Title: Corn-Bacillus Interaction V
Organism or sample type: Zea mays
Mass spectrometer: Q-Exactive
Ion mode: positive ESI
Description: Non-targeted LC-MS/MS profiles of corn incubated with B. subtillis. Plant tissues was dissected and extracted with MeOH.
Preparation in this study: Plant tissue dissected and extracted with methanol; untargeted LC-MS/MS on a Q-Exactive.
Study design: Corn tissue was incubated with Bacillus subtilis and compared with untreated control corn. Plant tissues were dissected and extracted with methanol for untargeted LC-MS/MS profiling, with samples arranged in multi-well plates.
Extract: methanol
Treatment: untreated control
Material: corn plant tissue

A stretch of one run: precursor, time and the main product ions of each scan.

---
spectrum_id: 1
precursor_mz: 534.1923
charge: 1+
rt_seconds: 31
mz: [388.1340, 387.1232, 371.1234, 370.1159, 369.1127, 369.0472, 352.1090, 351.1021, 310.1753, 274.2131, 241.0579, 240.0545, 223.0471, 222.0441, 222.0234, 222.0143, 204.0367, 201.0465, 196.0676, 183.0333, 178.0540, 176.0386, 167.0906, 166.0865, 162.0552, 140.0701, 121.0846, 120.0809]
rel: [179, 797, 205, 2362, 9999, 258, 240, 576, 268, 345, 343, 3474, 832, 6576, 354, 198, 422, 258, 341, 380, 931, 353, 296, 3518, 367, 243, 274, 3723]

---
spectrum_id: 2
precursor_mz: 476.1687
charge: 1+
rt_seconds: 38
mz: [476.1676, 441.1615, 440.1534, 410.1421, 369.1115, 358.1306, 357.1287, 356.1252, 356.0842, 326.1149, 316.1179, 315.1174, 314.1141, 297.0933, 238.0905, 237.0847, 209.0565, 183.0741, 180.0901, 163.0773, 162.0775, 143.0336, 140.0695, 135.1029, 131.0511, 127.0402, 86.0970, 85.0292]
rel: [9999, 106, 532, 87, 101, 97, 828, 4719, 323, 913, 138, 834, 4597, 438, 385, 2724, 746, 1212, 149, 167, 107, 101, 203, 111, 426, 134, 150, 160]

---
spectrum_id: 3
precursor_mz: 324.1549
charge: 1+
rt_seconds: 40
mz: [324.1534, 308.1627, 307.1280, 290.1019, 280.1265, 213.1237, 211.1443, 207.9691, 183.1494, 181.0978, 162.0961, 161.0923, 152.0701, 147.0443, 145.0707, 145.0497, 144.0657, 137.0794, 136.0759, 127.0391, 119.0492, 116.0707, 109.0297, 97.0285, 91.0547, 86.0966, 85.0286, 84.0446]
rel: [6288, 532, 663, 832, 1693, 6205, 2585, 520, 2427, 865, 730, 7465, 491, 1621, 550, 2551, 7026, 939, 9999, 2903, 619, 1621, 590, 1334, 444, 949, 6933, 1582]

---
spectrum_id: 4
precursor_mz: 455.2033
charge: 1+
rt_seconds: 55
mz: [455.2027, 345.1721, 317.7374, 303.3634, 295.0331, 262.9885, 208.0633, 202.0686, 190.0530, 176.0730, 163.0596, 162.0551, 140.0701, 104.1071, 97.0293, 94.0527, 85.0298, 84.0450]
rel: [9999, 76, 85, 79, 78, 78, 89, 92, 352, 384, 270, 2042, 400, 2496, 80, 68, 100, 79]

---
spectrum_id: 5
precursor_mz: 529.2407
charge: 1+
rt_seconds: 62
mz: [206.1008, 205.0975, 189.0742, 188.0708, 159.0940, 147.0636, 146.0602, 144.0809, 132.0809, 118.0654]
rel: [427, 2839, 1374, 9999, 333, 201, 1944, 310, 149, 195]

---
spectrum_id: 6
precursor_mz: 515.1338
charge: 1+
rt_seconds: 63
mz: [515.1355, 513.4912, 497.1310, 449.1841, 447.3502, 392.1595, 318.0570, 269.1483, 263.1115, 258.1473, 252.0988, 237.0867, 208.0638, 205.0976, 194.0922, 192.0768, 190.0528, 189.0746, 188.0708, 163.0598, 162.0555, 161.0939, 159.0939, 148.9722, 146.0602, 144.0822, 140.0697, 127.0402]
rel: [9999, 111, 157, 334, 110, 189, 601, 253, 1194, 108, 459, 159, 393, 1526, 161, 214, 496, 632, 5312, 138, 1451, 118, 121, 101, 1424, 146, 341, 162]

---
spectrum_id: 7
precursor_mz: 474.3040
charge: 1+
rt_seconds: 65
mz: [474.3035, 457.2928, 456.3013, 430.2842, 346.1331, 345.1309, 345.0919, 302.1286, 301.1189, 285.1924, 268.1699, 249.0647, 208.0630, 197.1306, 190.0525, 187.1442, 173.0928, 172.1082, 162.0553, 156.1134, 155.0827, 145.0993, 140.0702, 130.0879, 127.0406, 100.0767, 87.1005, 86.0966]
rel: [9999, 526, 583, 377, 790, 3542, 184, 431, 1510, 1290, 550, 527, 207, 351, 174, 969, 600, 2104, 788, 1188, 212, 475, 396, 760, 438, 177, 196, 4848]

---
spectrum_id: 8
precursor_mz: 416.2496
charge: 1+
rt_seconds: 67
mz: [416.2525, 302.2220, 297.1465, 284.1649, 261.0607, 256.0861, 210.1453, 209.1386, 185.0938, 157.0994, 140.0831, 140.0697, 133.0871, 129.1043, 124.0404, 119.9879, 111.0448, 103.0754, 89.0605, 86.0972, 84.0814]
rel: [1952, 441, 1022, 357, 289, 303, 1304, 9999, 991, 1031, 265, 544, 901, 273, 280, 257, 289, 2702, 1062, 426, 467]

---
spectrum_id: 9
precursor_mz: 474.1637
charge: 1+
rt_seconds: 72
mz: [347.1408, 346.1339, 345.1310, 334.0981, 327.1255, 316.0860, 303.1284, 302.1284, 301.1230, 270.0786, 259.1217, 242.0960, 209.0672, 208.0607, 191.0560, 190.0499, 163.0586, 162.0551, 145.0509, 140.0692, 132.0458, 127.0391, 109.0285, 97.0289, 87.0447, 86.0974, 85.0293, 81.0340]
rel: [128, 1312, 6054, 548, 180, 180, 125, 329, 431, 148, 169, 110, 350, 3061, 424, 3330, 1095, 9999, 154, 117, 347, 990, 782, 140, 129, 355, 519, 120]

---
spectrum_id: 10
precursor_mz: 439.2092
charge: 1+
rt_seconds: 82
mz: [439.2077, 422.2053, 388.0397, 298.7667, 279.1731, 213.1238, 192.0670, 189.1839, 177.0548, 174.0574, 147.0655, 146.0601, 145.0302, 140.0684, 116.0713, 109.0298, 105.1113, 104.1070, 99.1241, 90.0924, 85.0294, 81.0343]
rel: [9999, 94, 55, 58, 56, 525, 58, 57, 1466, 366, 57, 1567, 91, 614, 70, 64, 121, 2153, 50, 66, 72, 55]

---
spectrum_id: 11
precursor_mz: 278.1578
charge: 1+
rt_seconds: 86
mz: [278.1575, 261.1263, 228.9142, 220.0873, 219.0847, 218.0814, 200.9179, 192.0920, 191.0896, 190.0863, 177.0547, 149.0744, 149.0237, 147.0635, 146.0600, 145.0286, 133.0476, 132.0443, 131.0636, 102.0372, 87.0441, 86.0964, 78.0376]
rel: [2580, 788, 138, 427, 3667, 9999, 143, 122, 1180, 3689, 902, 2312, 168, 274, 1178, 142, 273, 1328, 423, 660, 388, 221, 220]

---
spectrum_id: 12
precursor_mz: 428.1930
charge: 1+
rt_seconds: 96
mz: [428.1913, 344.1747, 343.1688, 293.9932, 275.0806, 257.0678, 257.0406, 217.1215, 177.0565, 131.0339, 127.0400, 121.0664, 114.0279, 113.0234, 109.0301, 89.0605, 86.0972, 85.0291]
rel: [7695, 141, 151, 103, 378, 171, 102, 161, 158, 691, 125, 518, 480, 9999, 159, 128, 379, 347]

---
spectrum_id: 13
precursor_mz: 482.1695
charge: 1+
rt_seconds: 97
mz: [274.0751, 248.0726, 182.0919, 181.0860, 162.0564, 152.0801, 151.0755, 146.0621, 140.0682, 138.0646, 138.0554, 137.0598, 119.0504, 110.0720, 91.0551, 90.8711, 86.0973]
rel: [114, 112, 832, 9999, 175, 179, 2900, 154, 1081, 705, 111, 6030, 732, 142, 193, 102, 157]

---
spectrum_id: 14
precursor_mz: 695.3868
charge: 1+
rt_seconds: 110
mz: [695.3856, 636.3727, 635.3768, 582.3082, 523.4389, 499.3110, 498.3045, 498.2368, 486.2543, 485.2581, 471.2051, 444.2628, 388.2022, 385.2249, 313.2027, 208.0634, 195.0666, 190.0525, 162.0551, 109.0292]
rel: [9999, 82, 259, 193, 50, 535, 1423, 80, 67, 236, 53, 60, 178, 52, 50, 218, 51, 289, 774, 108]

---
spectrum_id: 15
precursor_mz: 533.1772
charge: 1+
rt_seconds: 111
mz: [447.3541, 334.0952, 316.0841, 270.0798, 224.0930, 209.0665, 208.0609, 191.0552, 190.0498, 183.0872, 182.0814, 179.0505, 178.0878, 177.0570, 166.0523, 165.0546, 163.0589, 162.0551, 147.0443, 146.0611, 140.0701, 136.0756, 127.0401, 120.0819, 120.0459, 109.0286, 86.0972, 81.0343]
rel: [200, 150, 155, 160, 160, 312, 2220, 195, 3039, 166, 1216, 362, 147, 140, 851, 727, 898, 9999, 644, 121, 384, 783, 195, 173, 428, 749, 148, 139]

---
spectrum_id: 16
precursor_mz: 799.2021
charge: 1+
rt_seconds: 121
mz: [495.0926, 493.2933, 428.1156, 427.1037, 426.1011, 409.1070, 397.1508, 397.1004, 396.0903, 268.0838, 266.9856, 246.0412, 232.0545, 231.0477, 231.0268, 218.0455, 209.9881, 203.0528, 191.0556, 190.0514, 186.0484, 185.0422, 177.0564, 166.0519, 162.0573, 157.0489, 127.0390, 120.0453]
rel: [333, 269, 253, 2104, 9999, 335, 115, 316, 1380, 134, 205, 237, 371, 4409, 218, 326, 342, 1588, 1324, 263, 491, 7284, 111, 281, 500, 118, 217, 212]

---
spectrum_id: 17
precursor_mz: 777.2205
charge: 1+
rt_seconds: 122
mz: [469.1715, 447.3542, 265.1588, 242.0663, 225.0593, 224.0556, 213.0621, 212.0554, 209.0809, 204.1050, 197.0667, 196.0605, 195.0484, 194.0449, 193.0889, 191.0731, 181.0887, 181.0373, 177.0551, 167.0553, 166.0500, 162.0553, 161.0615, 153.0569, 149.0617, 147.0444, 123.0452, 110.0613]
rel: [434, 497, 771, 2063, 1084, 9999, 561, 4397, 2717, 662, 554, 5585, 1034, 9418, 525, 535, 556, 1033, 1693, 668, 8520, 845, 482, 566, 655, 1313, 278, 506]

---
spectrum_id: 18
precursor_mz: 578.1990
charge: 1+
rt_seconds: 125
mz: [578.1945, 343.1485, 342.1452, 326.1224, 325.1183, 279.1171, 267.1173, 265.0983, 214.0713, 204.0851, 203.0816, 177.0547, 162.0575, 158.0819, 157.0762, 150.0570, 147.0440, 145.0781, 140.0706, 138.0553, 130.0669, 127.0402, 97.0287, 85.0293]
rel: [468, 702, 2893, 330, 1391, 203, 208, 118, 739, 1434, 9999, 367, 350, 226, 2871, 416, 400, 316, 809, 409, 489, 161, 114, 213]

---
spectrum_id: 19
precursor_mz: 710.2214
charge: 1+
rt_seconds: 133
mz: [385.1339, 352.1081, 334.0929, 316.0865, 308.0907, 301.1123, 261.0797, 233.0594, 231.0684, 219.0652, 217.0862, 217.0529, 208.0607, 190.0498, 179.0487, 175.0779, 173.0612, 167.0728, 162.0551, 162.0222, 144.0131, 130.0512, 127.0404, 116.0176, 109.0296, 85.0292, 81.0342, 76.0218]
rel: [398, 985, 1499, 356, 6484, 414, 826, 3227, 740, 1316, 1368, 344, 3423, 3069, 9999, 1299, 435, 1650, 6957, 6830, 1026, 1140, 1035, 1279, 810, 445, 399, 5058]

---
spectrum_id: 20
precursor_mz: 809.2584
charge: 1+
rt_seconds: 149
mz: [460.2220, 447.3561, 438.2369, 352.1078, 336.1139, 334.0979, 318.0966, 316.0811, 300.0860, 292.2061, 270.0760, 254.0809, 208.0607, 204.1027, 192.0656, 191.0560, 190.0499, 177.0548, 175.0610, 174.0552, 163.0585, 162.0551, 147.0636, 147.0446, 146.0601, 127.0390, 109.0285, 81.0337]
rel: [699, 420, 822, 476, 474, 628, 819, 1680, 985, 412, 607, 1371, 1833, 648, 3213, 488, 4121, 947, 427, 4958, 1095, 8554, 947, 652, 9999, 1637, 2544, 638]

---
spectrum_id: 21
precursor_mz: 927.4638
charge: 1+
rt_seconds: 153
mz: [906.5648, 492.2373, 491.2345, 490.2313, 462.2269, 461.2239, 460.2208, 314.1825, 162.0552]
rel: [112, 275, 2866, 9101, 256, 2978, 9999, 167, 135]

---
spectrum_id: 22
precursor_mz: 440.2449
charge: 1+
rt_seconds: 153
mz: [440.2448, 423.2192, 422.2154, 294.2075, 293.2047, 292.2015, 277.1808, 276.1774, 275.1958, 275.1743, 274.1912, 222.1320, 221.1286, 219.1211, 218.1179, 206.1078, 205.1055, 204.1022, 203.1180, 177.0547, 149.0496, 148.0475, 147.0441, 129.1387, 120.0525, 119.0492, 112.1120, 91.0542]
rel: [2971, 319, 801, 1604, 7060, 3642, 478, 2191, 724, 869, 590, 1037, 976, 535, 479, 1481, 8666, 8881, 792, 275, 798, 6005, 9999, 261, 397, 677, 255, 278]

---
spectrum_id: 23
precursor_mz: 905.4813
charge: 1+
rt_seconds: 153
mz: [490.2304, 469.2527, 468.2493, 439.2419, 438.2389, 421.2131, 323.2155, 322.2126, 305.1903, 304.2016, 293.2047, 292.2015, 275.1746, 274.1906, 251.1431, 235.1194, 234.1125, 221.1284, 218.1175, 205.1053, 204.1021, 203.1183, 178.0604, 177.0547, 162.0552, 148.0493, 147.0441, 145.0283]
rel: [611, 2881, 8886, 2905, 9999, 477, 523, 2798, 855, 548, 1457, 7709, 2093, 1001, 406, 503, 3225, 1150, 504, 1182, 8632, 673, 377, 3798, 519, 472, 6415, 886]

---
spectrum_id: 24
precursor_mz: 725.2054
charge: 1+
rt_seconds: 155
mz: [447.3470, 353.1098, 352.1030, 335.1004, 334.0925, 316.0814, 298.0749, 280.0851, 270.0754, 262.0712, 209.0638, 208.0605, 194.0447, 191.0532, 190.0499, 178.0521, 177.0547, 174.0574, 166.0521, 163.0584, 162.0550, 147.0442, 146.0602, 127.0390, 109.0285, 97.0285, 85.0293, 81.0344]
rel: [264, 134, 676, 181, 1153, 474, 131, 130, 264, 238, 410, 4187, 1027, 451, 4140, 144, 586, 149, 207, 997, 9999, 213, 267, 583, 852, 276, 134, 194]

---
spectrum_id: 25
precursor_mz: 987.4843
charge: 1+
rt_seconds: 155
mz: [936.5746, 522.2499, 521.2453, 520.2419, 492.2291, 491.2344, 490.2313, 344.1952, 209.0805, 199.0360, 190.0485, 177.0546, 162.0553, 147.0426, 146.0586]
rel: [112, 265, 3027, 8481, 201, 3073, 9999, 338, 103, 186, 180, 208, 377, 115, 147]

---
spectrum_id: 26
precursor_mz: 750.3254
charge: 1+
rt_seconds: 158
mz: [750.3230, 604.2851, 469.2600, 468.2495, 438.2411, 322.2144, 292.2011, 275.1790, 274.1960, 234.1156, 221.1314, 208.0639, 205.1055, 204.1021, 203.1181, 190.0500, 178.0583, 177.0547, 162.0553, 151.0393, 148.0475, 147.0442, 146.0600, 145.0285, 139.0407, 121.0285, 119.0495, 109.0297]
rel: [4431, 609, 375, 1588, 485, 456, 1941, 663, 1041, 393, 367, 359, 824, 6806, 1296, 643, 796, 7685, 1705, 1393, 981, 9999, 564, 2120, 405, 2223, 615, 366]

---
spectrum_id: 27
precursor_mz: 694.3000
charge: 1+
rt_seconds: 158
mz: [694.2981, 677.2776, 549.2755, 548.2610, 438.2373, 292.2017, 275.1772, 274.1913, 221.1319, 218.1212, 208.0642, 205.1059, 204.1021, 203.1209, 190.0530, 177.0546, 162.0549, 161.0614, 148.0474, 147.0442, 146.0599, 131.0502, 127.0402, 119.0494, 109.0286, 91.0547, 85.0292, 81.0343]
rel: [2905, 208, 306, 599, 434, 959, 243, 658, 148, 320, 255, 646, 3908, 659, 338, 904, 1125, 226, 1117, 9999, 494, 150, 303, 564, 455, 235, 253, 146]

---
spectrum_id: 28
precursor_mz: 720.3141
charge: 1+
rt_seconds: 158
mz: [720.3120, 574.2853, 438.2462, 292.2026, 274.1955, 218.1207, 208.0643, 207.0651, 205.1082, 204.1020, 203.1210, 190.0498, 177.0545, 162.0551, 148.0475, 147.0442, 146.0604, 141.0718, 140.0683, 127.0406, 121.0284, 119.0493, 109.0297]
rel: [875, 212, 195, 318, 177, 140, 227, 276, 207, 1177, 182, 423, 242, 1169, 304, 3120, 239, 579, 9999, 157, 482, 231, 231]

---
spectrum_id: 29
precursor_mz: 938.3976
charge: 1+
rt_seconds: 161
mz: [938.3950, 439.2491, 438.2384, 316.0813, 292.2016, 275.1794, 274.1911, 218.1212, 208.0611, 205.1052, 204.1021, 203.1176, 192.0656, 190.0498, 178.0585, 177.0547, 174.0550, 163.0389, 162.0550, 148.0477, 147.0441, 146.0602, 145.0285, 127.0391, 119.0491, 109.0285, 91.0551, 81.0343]
rel: [1305, 359, 1069, 481, 1670, 626, 795, 310, 450, 561, 5273, 776, 732, 1227, 680, 7133, 1145, 837, 2566, 878, 9999, 2340, 1565, 695, 872, 712, 300, 298]

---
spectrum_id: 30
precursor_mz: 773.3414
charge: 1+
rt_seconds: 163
mz: [773.3392, 628.3076, 627.3022, 610.2791, 439.2432, 438.2392, 293.2042, 292.2015, 275.1730, 274.1911, 221.1285, 218.1178, 205.1056, 204.1021, 203.1179, 192.0656, 177.0546, 176.1074, 174.0549, 162.0550, 148.0474, 147.0441, 146.0601, 129.1389, 119.0492, 112.1121, 109.0285, 91.0542]
rel: [2619, 256, 464, 135, 261, 715, 222, 1174, 437, 654, 312, 402, 518, 4121, 693, 305, 302, 123, 765, 271, 1013, 9999, 2340, 118, 742, 130, 296, 267]

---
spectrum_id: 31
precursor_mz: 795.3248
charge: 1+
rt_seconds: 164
mz: [795.3243, 649.3015, 461.2329, 460.2208, 268.0844, 234.1163, 208.0641, 207.0682, 205.1085, 204.1024, 192.0678, 190.0526, 179.0619, 178.0585, 177.0548, 175.0405, 174.0572, 164.0441, 163.0603, 163.0414, 162.0550, 148.0491, 147.0442, 146.0600, 145.0305, 135.0450, 127.0404, 109.0298]
rel: [9999, 357, 897, 3261, 330, 867, 1177, 1156, 1175, 2131, 765, 2097, 307, 2273, 5991, 311, 906, 431, 395, 1860, 5624, 319, 2566, 2348, 1134, 325, 920, 1356]

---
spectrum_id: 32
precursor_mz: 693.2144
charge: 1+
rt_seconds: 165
mz: [447.3466, 337.1093, 336.1074, 319.1014, 318.0970, 300.0863, 254.0807, 246.0766, 208.0605, 196.0598, 193.0689, 192.0655, 190.0496, 179.0527, 178.0497, 177.0547, 175.0587, 174.0551, 162.0550, 147.0634, 147.0450, 146.0601, 127.0390, 109.0285, 99.0440, 97.0285, 85.0286, 81.0336]
rel: [236, 174, 776, 193, 1186, 557, 161, 185, 531, 246, 613, 4875, 368, 169, 1326, 554, 576, 5068, 959, 906, 336, 9999, 919, 1194, 179, 359, 200, 294]

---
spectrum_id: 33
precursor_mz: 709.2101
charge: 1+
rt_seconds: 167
mz: [447.3457, 336.1076, 319.1059, 318.0967, 300.0866, 246.0774, 212.0584, 207.0649, 194.0448, 193.0694, 192.0655, 190.0501, 177.0547, 175.0583, 174.0550, 166.0499, 162.0549, 147.0633, 147.0448, 146.0601, 145.0301, 127.0390, 120.0445, 109.0285, 99.0450, 97.0294, 85.0292, 81.0336]
rel: [303, 1011, 194, 1263, 514, 252, 204, 261, 1576, 477, 4689, 222, 881, 511, 5214, 792, 633, 756, 459, 9999, 169, 917, 499, 1100, 213, 345, 205, 327]

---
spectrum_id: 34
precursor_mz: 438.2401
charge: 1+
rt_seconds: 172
mz: [422.1512, 421.2141, 421.1482, 420.1443, 380.1037, 379.1008, 378.0974, 367.1037, 366.1032, 350.0813, 349.0778, 348.0909, 293.2050, 292.2017, 276.1826, 275.1746, 274.1908, 221.1290, 218.1213, 205.1059, 204.1021, 203.1211, 177.0546, 148.0477, 147.0441, 120.0824, 119.0493, 86.0974]
rel: [1821, 622, 7631, 4963, 1869, 9999, 7665, 909, 693, 1114, 840, 478, 1192, 6420, 481, 1658, 1008, 863, 643, 1305, 8847, 846, 873, 997, 9325, 540, 886, 716]

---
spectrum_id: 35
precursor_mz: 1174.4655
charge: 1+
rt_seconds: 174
mz: [1174.4635, 837.3771, 836.3774, 815.5796, 660.3179, 498.2679, 322.2177, 321.1003, 316.0868, 235.1187, 234.1124, 208.0651, 207.0652, 204.1044, 190.0498, 178.0585, 177.0547, 175.0413, 174.0565, 163.0604, 162.0549, 147.0443, 146.0602, 145.0285, 127.0401, 119.0499, 117.0342, 109.0294]
rel: [184, 244, 693, 175, 225, 179, 469, 201, 228, 259, 2861, 735, 1650, 489, 1160, 1062, 9999, 500, 181, 257, 3557, 2007, 1020, 2571, 222, 214, 410, 727]

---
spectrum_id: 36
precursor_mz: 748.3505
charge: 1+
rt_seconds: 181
mz: [748.3419, 469.2584, 468.2475, 322.2134, 292.2017, 274.1938, 234.1167, 208.0643, 207.0683, 205.1082, 204.1022, 203.1208, 192.0670, 190.0501, 178.0607, 177.0547, 174.0571, 163.0603, 163.0410, 162.0550, 147.0441, 146.0601, 145.0286, 127.0403, 119.0492, 109.0296, 97.0292, 81.0344]
rel: [2196, 511, 1194, 422, 1153, 297, 629, 720, 1119, 677, 3689, 288, 243, 1482, 894, 9999, 573, 575, 359, 4006, 4526, 2315, 3449, 570, 2073, 898, 266, 678]

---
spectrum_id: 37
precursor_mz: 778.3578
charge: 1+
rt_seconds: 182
mz: [778.3592, 498.2655, 447.3573, 334.0982, 322.2164, 316.0847, 234.1125, 208.0642, 207.0686, 204.1043, 192.0679, 190.0499, 184.0764, 178.0599, 177.0548, 174.0554, 163.0605, 162.0551, 151.0404, 147.0460, 146.0603, 145.0287, 140.0694, 127.0403, 119.0505, 109.0286, 97.0292, 81.0342]
rel: [866, 384, 438, 374, 738, 374, 1760, 2417, 979, 1254, 951, 3691, 1240, 754, 8261, 1680, 906, 9999, 358, 2812, 3549, 2198, 397, 1050, 1218, 1937, 461, 375]

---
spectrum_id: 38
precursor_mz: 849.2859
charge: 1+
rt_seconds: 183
mz: [447.3499, 352.1081, 334.0968, 318.1002, 316.0828, 300.0910, 213.1292, 208.0607, 207.0650, 204.1050, 192.0656, 191.0569, 190.0500, 178.0599, 177.0550, 175.0407, 174.0549, 163.0603, 163.0408, 162.0551, 147.0644, 147.0442, 146.0601, 145.0303, 127.0405, 109.0285, 85.0292, 81.0343]
rel: [376, 435, 352, 452, 1472, 798, 732, 2461, 1649, 1277, 2110, 320, 4106, 329, 3833, 705, 3349, 1153, 391, 9999, 588, 2514, 7817, 1236, 1302, 2934, 352, 477]

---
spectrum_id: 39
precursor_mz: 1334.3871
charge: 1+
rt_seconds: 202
mz: [911.0473, 726.2342, 352.1105, 334.0962, 316.0873, 270.0805, 208.0641, 207.0653, 192.0683, 191.0549, 190.0499, 177.0549, 175.0601, 175.0416, 174.0550, 163.0606, 163.0408, 162.0552, 151.0406, 147.0461, 146.0603, 145.0305, 127.0406, 119.0501, 109.0286, 97.0294, 85.0292, 81.0345]
rel: [190, 226, 627, 361, 952, 323, 2030, 2359, 954, 340, 3735, 2593, 312, 1063, 1561, 962, 205, 9999, 203, 668, 4033, 691, 1048, 231, 1594, 225, 202, 195]

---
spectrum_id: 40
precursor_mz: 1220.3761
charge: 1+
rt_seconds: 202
mz: [991.8345, 352.1055, 334.0971, 316.0871, 300.0907, 270.0804, 208.0642, 207.0655, 193.0723, 192.0682, 191.0556, 190.0501, 181.0521, 177.0548, 175.0416, 174.0554, 163.0609, 162.0552, 151.0411, 147.0648, 147.0456, 146.0602, 145.0304, 127.0406, 119.0506, 109.0285, 107.0504, 81.0344]
rel: [220, 392, 728, 765, 732, 399, 1909, 1728, 300, 912, 256, 4375, 281, 3281, 881, 2619, 812, 9999, 225, 308, 659, 7016, 1111, 989, 330, 1621, 268, 751]

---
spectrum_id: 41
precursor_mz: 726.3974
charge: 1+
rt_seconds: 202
mz: [726.3970, 580.3582, 438.2393, 293.2093, 292.2013, 275.1781, 274.1908, 218.1211, 207.0672, 205.1050, 204.1024, 203.1186, 190.0515, 177.0547, 174.0571, 162.0548, 148.0476, 147.0442, 146.0605, 119.0493, 109.0294, 91.0547]
rel: [3147, 537, 649, 108, 830, 238, 635, 380, 191, 643, 3449, 790, 115, 723, 140, 514, 1049, 9999, 415, 704, 243, 221]

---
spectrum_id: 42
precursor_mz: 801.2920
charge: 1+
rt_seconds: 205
mz: [788.9302, 747.9565, 521.9134, 464.1910, 463.1856, 447.3533, 343.0841, 316.0866, 208.0644, 207.0659, 192.0676, 191.0547, 190.0500, 178.0598, 177.0549, 175.0419, 174.0568, 163.0601, 162.0553, 147.0461, 146.0602, 145.0303, 127.0402, 119.0499, 109.0287, 86.0970, 85.0292, 81.0343]
rel: [325, 269, 307, 832, 2125, 277, 1106, 324, 1348, 3217, 440, 330, 3437, 370, 7397, 1537, 1156, 729, 9999, 1404, 4689, 1252, 510, 289, 1678, 394, 267, 305]

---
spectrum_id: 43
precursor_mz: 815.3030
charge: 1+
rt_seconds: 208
mz: [815.3001, 479.2113, 478.2032, 477.1999, 475.1934, 398.9868, 208.0653, 207.0653, 204.1046, 200.2468, 192.0675, 190.0529, 177.0572, 175.0410, 174.0570, 162.0551, 147.0460, 146.0605, 145.0298, 127.0403, 119.0502, 109.0294]
rel: [9999, 243, 2464, 8183, 261, 161, 138, 1088, 219, 157, 225, 721, 1490, 291, 726, 1684, 935, 1211, 182, 182, 263, 297]

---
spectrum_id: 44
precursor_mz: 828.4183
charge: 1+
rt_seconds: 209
mz: [812.4221, 811.4023, 810.3994, 438.2460, 292.2060, 275.1782, 274.1950, 218.1211, 213.1302, 211.1121, 208.0636, 207.0658, 204.1021, 203.1208, 190.0530, 177.0548, 175.0421, 174.0571, 162.0549, 148.0499, 147.0442, 146.0602, 145.0300, 127.0402, 119.0507, 109.0296, 105.0708, 91.0549]
rel: [1229, 2146, 2817, 739, 1418, 327, 738, 319, 842, 2416, 415, 1377, 4360, 1009, 962, 1677, 342, 724, 2556, 883, 9999, 1971, 726, 373, 1008, 741, 289, 294]

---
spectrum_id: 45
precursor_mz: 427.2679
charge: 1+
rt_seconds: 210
mz: [427.2669, 269.1402, 118.0873, 116.0707]
rel: [9999, 119, 110, 627]

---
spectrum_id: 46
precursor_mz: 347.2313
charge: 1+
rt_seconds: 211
mz: [347.2305, 168.8696, 147.1413, 147.0456, 143.0959, 86.0973, 84.0453, 81.0707]
rel: [9999, 121, 132, 227, 169, 201, 220, 222]

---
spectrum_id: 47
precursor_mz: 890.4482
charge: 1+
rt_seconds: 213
mz: [874.4609, 873.4517, 872.4307, 870.4406, 760.7274, 696.4005, 499.2705, 498.2585, 322.2175, 305.1902, 304.2057, 235.1189, 234.1126, 233.1296, 213.1276, 208.0646, 207.0687, 190.0516, 178.0601, 177.0549, 174.0568, 162.0552, 147.0452, 146.0602, 145.0286, 127.0400, 109.0294, 91.0551]
rel: [341, 1052, 1759, 348, 357, 978, 446, 1787, 1493, 445, 445, 421, 4433, 334, 4235, 345, 1174, 705, 577, 9999, 583, 2771, 383, 2337, 2071, 436, 973, 336]

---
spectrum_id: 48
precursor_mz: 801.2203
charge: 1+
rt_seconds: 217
mz: [801.2204, 681.5433, 618.3657, 598.1644, 597.1674, 546.0840, 531.0624, 511.8293, 343.0816, 207.0680, 204.1049, 199.0200, 191.0584, 190.0516, 177.0548, 174.0566, 163.0605, 162.0550, 147.0456, 146.0619, 145.0301, 137.0621, 127.0401, 109.0298, 97.0292]
rel: [9999, 796, 716, 832, 3398, 652, 620, 677, 1246, 1043, 701, 606, 558, 1400, 5659, 951, 699, 4563, 1988, 3852, 984, 696, 695, 699, 823]

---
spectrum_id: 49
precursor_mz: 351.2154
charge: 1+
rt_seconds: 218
mz: [351.2145, 230.1398, 208.0636, 190.0528, 163.0604, 162.0550, 124.0878, 90.9772, 85.0287, 84.0812, 81.0705]
rel: [9999, 1778, 348, 713, 214, 4065, 180, 266, 153, 202, 317]

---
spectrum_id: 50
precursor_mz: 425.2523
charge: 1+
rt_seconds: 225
mz: [425.2513, 409.3784, 367.1643, 355.3372, 349.1528, 339.3149, 338.3050, 325.1666, 285.0777, 280.0816, 268.0728, 267.0675, 257.0853, 245.0511, 232.9311, 229.0536, 177.0563, 137.0592, 86.0972]
rel: [9999, 2282, 728, 218, 684, 375, 4560, 287, 1623, 170, 290, 3567, 219, 923, 933, 204, 232, 178, 384]

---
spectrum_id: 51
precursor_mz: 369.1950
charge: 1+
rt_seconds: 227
mz: [369.1935, 366.7976, 352.7650, 352.1924, 351.1842, 333.1799, 327.0956, 287.1191, 270.1123, 269.1059, 255.0921, 247.1711, 247.0865, 229.0748, 207.0654, 195.0835, 175.0395, 162.0563, 147.0459, 140.0698, 124.0871, 119.0503, 115.1410, 109.1022, 95.0864, 81.0705, 81.0341, 78.9996]
rel: [6381, 322, 332, 496, 2561, 1299, 431, 374, 377, 2668, 319, 325, 961, 3359, 2900, 321, 2126, 447, 597, 265, 9999, 462, 261, 386, 458, 416, 347, 262]
